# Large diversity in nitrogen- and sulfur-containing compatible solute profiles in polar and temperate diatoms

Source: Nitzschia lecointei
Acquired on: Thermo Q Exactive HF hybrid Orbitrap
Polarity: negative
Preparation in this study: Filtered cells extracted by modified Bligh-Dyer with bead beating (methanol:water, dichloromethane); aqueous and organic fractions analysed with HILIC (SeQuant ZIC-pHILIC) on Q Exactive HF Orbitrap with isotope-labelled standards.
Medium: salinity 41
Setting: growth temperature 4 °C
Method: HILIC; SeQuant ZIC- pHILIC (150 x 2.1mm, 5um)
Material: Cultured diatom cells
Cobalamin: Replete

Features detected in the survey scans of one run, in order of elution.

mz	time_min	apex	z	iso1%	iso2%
189.078	8.91	9.4e4	-	-	-
111.019	8.91	8.2e4	-	-	-
133.059	8.91	8.2e4	-	-	-
137.035	8.91	6.8e4	-	-	-
154.965	8.92	1.9e5	-	-	-
215.074	8.92	7.4e4	-	-	-
284.268	8.96	5.9e4	-	-	-
95.983	8.96	5.8e4	-	-	-
60.983	8.97	3.9e5	-	-	-
61.017	8.97	1.9e5	-	-	-
154.505	8.97	1.1e5	-	-	-
370.954	8.97	8.3e4	-	-	-
138.986	8.97	6.6e4	-	-	-
107.036	8.99	1.7e5	-	-	-
81.952	8.99	1.1e5	-	-	-
61.005	8.99	9.1e4	-	-	-
60.979	8.99	9.0e4	-	-	-
155.500	9.00	1.1e5	-	-	-
159.001	9.00	1.0e5	-	-	-
61.004	9.00	8.1e4	-	-	-
92.959	9.00	6.8e4	-	-	-
256.237	9.00	5.4e4	-	-	-
252.919	9.02	6.3e4	-	-	-
96.975	9.03	2.2e5	-	-	-
209.023	9.03	9.9e4	-	-	-
227.438	9.03	9.3e4	-	-	-
143.107	9.03	5.8e4	-	-	-
155.144	9.03	4.9e4	-	-	-
96.984	9.03	4.5e4	-	-	-
256.094	9.05	3.6e5	-	-	-
129.018	9.05	1.6e5	-	-	-
114.935	9.06	1.6e5	-	-	-
138.019	9.06	7.9e4	-	-	-
187.062	9.06	4.7e4	-	-	-
60.869	9.08	1.5e5	-	-	-
116.071	9.08	1.3e5	-	-	-
161.046	9.08	8.5e4	-	-	-
138.066	9.08	6.7e4	-	-	-
149.046	9.08	6.7e4	-	-	-
124.121	9.08	5.3e4	-	-	-
